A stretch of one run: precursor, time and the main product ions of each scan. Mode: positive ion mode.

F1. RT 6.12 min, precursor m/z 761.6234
184.073 271
576.509 130
604.537 21
703.575 999

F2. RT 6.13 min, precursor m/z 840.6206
184.073 105
782.570 999
840.622 270

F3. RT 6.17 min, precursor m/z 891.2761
59.063 35
599.503 59
613.558 301
614.558 999
831.521 32
873.576 22
874.590 417
874.642 37
891.276 706

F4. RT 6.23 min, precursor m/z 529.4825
257.211 312
258.215 294
311.258 291
312.262 424
494.428 999
512.443 101

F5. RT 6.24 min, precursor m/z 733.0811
86.098 34
125.000 73
184.073 999
185.075 109
730.218 27
731.221 23

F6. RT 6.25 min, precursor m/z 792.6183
184.074 112
185.077 26
549.489 23
550.497 58
651.523 63
691.506 53
733.560 144
734.560 999

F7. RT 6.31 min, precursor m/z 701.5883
184.072 63
208.204 199
209.209 103
491.499 21
503.500 107
505.520 21
520.508 66
521.513 374
539.524 46
683.564 999

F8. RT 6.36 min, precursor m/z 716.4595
237.221 40
265.252 46
280.263 33
308.295 26
311.258 29
339.290 30
573.674 33
575.502 999
576.507 29
576.888 40
577.073 67
577.435 177

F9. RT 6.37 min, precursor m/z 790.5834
184.073 28
605.551 999
649.520 138
732.553 112

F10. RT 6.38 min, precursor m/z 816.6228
184.073 111
758.571 999
816.626 197

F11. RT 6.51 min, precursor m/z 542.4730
111.118 32
123.118 23
237.220 26
271.225 352
283.227 21
299.259 52
311.260 459
361.374 25
471.498 143
489.506 139
507.321 33
507.348 31
507.442 999
507.513 219
525.438 71
525.525 476

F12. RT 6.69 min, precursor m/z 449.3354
59.063 451
449.336 999

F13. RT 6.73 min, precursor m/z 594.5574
59.062 115
206.179 8
206.190 17
295.180 6
296.298 9
351.240 7
351.258 40
353.277 7
464.400 19
518.494 16
559.478 8
576.522 75
577.421 34
577.450 83
577.475 24
577.504 13
577.556 30
594.557 999

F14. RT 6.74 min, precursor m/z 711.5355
120.967 5
164.008 15
530.537 12
548.548 12
570.522 218
588.532 27
650.502 6
668.498 140
693.535 5
709.277 5
711.544 999

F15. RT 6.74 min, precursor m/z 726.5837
191.179 6
196.206 7
206.191 50
208.206 86
234.222 14
338.337 6
339.289 9
356.352 7
455.323 9
521.473 9
528.514 108
534.520 31
534.548 5
543.487 5
546.525 210
548.540 41
549.476 7
564.532 49
564.564 6
585.525 155
666.491 5
667.454 18
667.486 13
708.588 219
709.501 17
726.587 999

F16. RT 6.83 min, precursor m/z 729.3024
184.073 398
236.237 175
237.241 93
530.531 25
531.534 91
548.539 89
549.545 365
567.551 50
588.532 23
710.592 48
711.594 999

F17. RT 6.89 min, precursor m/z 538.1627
196.206 58
208.206 623
226.217 90
283.049 21
312.328 22
490.498 39
502.497 128
505.104 21
520.510 999
538.164 65

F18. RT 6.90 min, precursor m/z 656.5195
67.057 18
95.090 35
135.118 21
157.099 41
161.135 18
183.120 20
187.144 30
189.174 20
201.157 21
203.176 21
243.209 40
267.212 47
281.013 24
285.221 83
287.245 18
309.042 57
311.253 94
311.270 31
335.259 149
337.270 456
339.303 20
359.258 65
361.260 31
361.283 55
383.251 50
411.304 22
467.382 39
517.376 16
549.301 25
591.385 62
621.440 36
621.494 214
639.426 55
639.489 322
639.535 27
656.526 999

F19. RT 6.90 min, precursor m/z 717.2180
184.073 626
558.555 31
575.503 125
575.546 24
576.502 999
577.521 251
699.587 38

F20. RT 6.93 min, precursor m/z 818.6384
184.073 124
633.578 63
760.586 999
818.638 264

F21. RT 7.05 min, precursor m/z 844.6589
184.073 104
786.601 999
844.654 222

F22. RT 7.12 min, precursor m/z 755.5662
184.073 17
262.253 10
263.255 11
550.489 10
557.550 29
574.550 11
575.551 24
612.541 96
613.546 98
614.550 453
696.546 12
720.594 14
737.611 109
755.568 999

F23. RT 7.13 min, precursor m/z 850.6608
121.065 188
184.068 17
246.095 23
534.526 40
545.472 23
547.481 16
549.496 49
550.487 52
551.494 61
551.517 40
552.528 30
561.460 20
561.470 15
563.458 25
576.514 44
577.519 369
578.531 30
579.525 64
615.605 41
633.589 23
717.640 18
725.356 24
735.672 90
747.474 24
753.676 624
763.584 23
770.701 396
790.487 41
790.509 57
790.610 16
797.628 23
815.648 29
833.609 17
833.641 83
833.692 28
850.663 999

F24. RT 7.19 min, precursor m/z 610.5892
59.063 175
311.256 135
312.261 177
313.265 110
337.273 90
338.277 194
339.280 162
534.523 38
573.485 21
574.497 30
575.494 956
593.504 252
610.582 999

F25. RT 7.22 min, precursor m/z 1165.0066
574.517 999
613.481 811
1165.012 757

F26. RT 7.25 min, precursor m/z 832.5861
184.073 32
604.531 6
627.530 7
633.575 5
647.503 35
649.515 95
745.545 6
745.577 6
773.508 101
774.599 236
832.584 999

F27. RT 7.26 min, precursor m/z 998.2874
221.082 7
223.066 6
266.996 9
281.052 41
297.082 10
341.017 47
355.071 125
371.101 133
391.287 8
415.030 10
429.088 119
445.120 85
503.109 71
519.136 18
573.476 5
608.513 16
725.169 5
963.255 81
995.104 7
998.288 999

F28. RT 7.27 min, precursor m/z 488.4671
95.088 32
117.054 32
123.117 23
417.440 74
435.458 122
453.436 999
471.447 165

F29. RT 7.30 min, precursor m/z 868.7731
121.064 333
184.075 68
563.458 27
565.543 20
565.566 151
577.527 20
590.485 41
595.439 27
695.666 249
695.725 30
713.688 195
738.580 23
773.321 47
797.719 63
808.551 24
810.601 999
810.679 36
815.677 24
815.731 199
824.542 24
833.680 40
833.714 32
833.745 132
851.740 712
851.776 291
865.898 58

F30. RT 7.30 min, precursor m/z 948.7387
121.065 212
184.069 39
534.535 22
535.535 59
563.549 30
677.651 66
695.669 258
695.690 86
695.721 50
704.555 25
713.687 123
717.644 34
774.591 69
774.624 49
797.707 63
815.695 55
815.732 339
833.723 28
833.755 142
851.755 999
868.774 780
868.810 55
895.697 71
931.684 94
931.707 58

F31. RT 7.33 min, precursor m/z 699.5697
59.062 192
131.084 31
184.072 419
236.240 642
264.267 88
364.361 86
554.551 43
558.557 999
558.581 125
576.575 174
576.591 43
579.531 152
580.359 65
640.513 46
656.533 46
656.543 128
681.582 118

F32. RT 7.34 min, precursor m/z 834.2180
184.071 14
207.034 6
223.063 31
266.999 30
281.051 65
297.081 30
341.020 54
355.072 196
371.104 230
429.094 90
445.119 106
447.100 16
589.565 10
629.554 13
649.518 7
650.535 13
651.509 8
651.524 23
775.488 5
775.523 14
775.555 5
775.643 19
776.569 5
776.624 7
831.565 8
834.221 999

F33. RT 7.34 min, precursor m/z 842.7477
121.065 215
184.073 152
302.139 22
547.457 24
563.460 54
564.483 27
571.515 24
651.644 46
669.657 90
669.685 52
680.597 70
687.633 47
755.581 21
755.593 21
771.712 150
782.551 21
782.610 71
784.588 999
784.671 29
789.712 250
807.693 29
807.737 72
807.764 22
825.676 88
825.740 848

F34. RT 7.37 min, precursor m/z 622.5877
59.062 139
83.093 39
311.252 28
323.249 38
325.248 29
325.271 580
327.281 48
335.265 49
337.276 540
339.286 20
349.241 30
351.272 30
351.296 40
379.293 42
381.315 83
528.498 37
545.431 50
587.506 958
603.566 52
605.498 161
605.520 167
605.546 26
605.604 118
622.593 999

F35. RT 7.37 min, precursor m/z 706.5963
563.542 117
564.546 172
565.548 999

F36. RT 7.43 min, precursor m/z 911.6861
137.060 204
643.643 127
761.671 70
779.695 161
797.704 999
814.729 797
877.653 25
877.684 24
894.692 857

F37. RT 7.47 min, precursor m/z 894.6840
121.065 48
137.059 261
184.073 84
549.505 38
591.504 57
591.570 999
592.586 40
616.494 74
621.486 41
625.652 64
643.650 45
695.435 62
761.683 63
762.592 84
762.625 55
763.611 492
779.694 127
797.700 886
797.737 79
810.597 158
810.631 53
814.725 671
814.776 70
836.636 73
841.680 54
841.725 73
841.763 41
859.682 45
859.711 110
859.754 96
876.606 50
876.649 88
877.652 64
877.701 68
877.717 45
877.763 161

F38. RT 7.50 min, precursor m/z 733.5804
184.073 92
185.077 16
590.558 202
591.561 174
592.564 738
733.578 999

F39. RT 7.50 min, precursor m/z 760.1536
125.000 32
184.073 999
185.077 71

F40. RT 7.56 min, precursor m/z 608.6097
206.191 37
208.206 32
234.219 8
282.281 70
310.311 92
311.258 58
327.077 19
328.077 10
337.274 39
339.288 6
341.308 6
383.132 7
384.147 20
426.396 9
439.188 7
439.210 19
440.207 53
495.264 22
495.283 8
496.269 150
530.536 10
548.560 6
551.311 6
551.331 15
552.334 150
572.544 146
573.487 105
573.541 6
575.501 10
590.552 182
590.620 13
591.489 19
591.526 8
591.575 34
591.601 6
608.609 999

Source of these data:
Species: Aedes albopictus
Treatment: long day photoperiod (16h light:8h dark), non-diapause
Method: QTOF positive mode
Material: eggs
Time: 11 days post-oviposition
Title: Metabolomics Workbench ST000722 - GNPS - Metabolomics of Diapause in Aedes albopictus
